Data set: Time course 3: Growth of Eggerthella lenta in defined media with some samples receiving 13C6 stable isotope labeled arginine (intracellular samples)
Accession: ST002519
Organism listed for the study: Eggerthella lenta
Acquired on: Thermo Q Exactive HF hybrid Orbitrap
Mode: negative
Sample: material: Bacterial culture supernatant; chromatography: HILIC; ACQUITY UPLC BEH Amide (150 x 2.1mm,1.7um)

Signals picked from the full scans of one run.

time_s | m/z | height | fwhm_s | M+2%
69 | 185.0932 | 1.6e4 | 11 | -
69 | 187.8560 | 1.5e4 | 8 | -
69 | 177.9032 | 1.5e4 | 5 | -
69 | 335.8914 | 1.4e4 | 5 | -
69 | 269.8452 | 1.3e4 | 5 | -
69 | 121.0044 | 1.2e4 | 10 | -
69 | 162.8391 | 8.0e4 | 5 | -
69 | 156.0667 | 6.5e4 | 53 | -
69 | 129.0194 | 4.4e4 | 7 | -
69 | 184.0075 | 3.5e4 | 7 | -
69 | 246.8952 | 3.5e4 | 8 | -
69 | 112.9993 | 3.4e4 | 6 | -
69 | 246.8643 | 3.4e4 | 12 | -
69 | 137.0244 | 3.2e4 | 11 | -
69 | 258.8192 | 2.7e4 | 3 | -
69 | 159.0857 | 2.7e4 | 8 | -
69 | 243.8279 | 2.5e4 | 10 | -
69 | 311.8572 | 2.2e4 | 6 | -
69 | 220.8732 | 1.5e4 | 3 | -
69 | 115.0037 | 1.4e4 | 5 | -
69 | 247.8993 | 1.4e4 | 4 | -
69 | 169.8340 | 1.2e4 | 3 | -
70 | 104.0354 | 4.7e4 | 31 | -
70 | 214.1450 | 3.8e4 | 4 | -
70 | 188.8616 | 3.0e4 | 10 | -
70 | 164.8361 | 2.7e4 | 4 | -
70 | 112.0041 | 2.0e4 | 10 | -
70 | 187.9082 | 1.5e4 | 7 | -
70 | 164.0353 | 1.4e4 | 8 | -
71 | 214.9373 | 4.7e4 | 9 | -
71 | 124.8911 | 3.3e4 | 20 | -
71 | 216.8836 | 4.7e4 | 8 | -
71 | 214.8246 | 4.4e4 | 11 | -
71 | 214.8681 | 3.6e4 | 9 | -
71 | 314.8177 | 2.0e4 | 10 | -
71 | 90.9999 | 2.0e4 | 8 | -
71 | 220.9270 | 1.6e4 | 16 | -
71 | 171.0776 | 1.2e4 | 27 | -
72 | 265.9117 | 4.1e4 | 8 | -
72 | 147.9269 | 1.1e4 | 10 | -
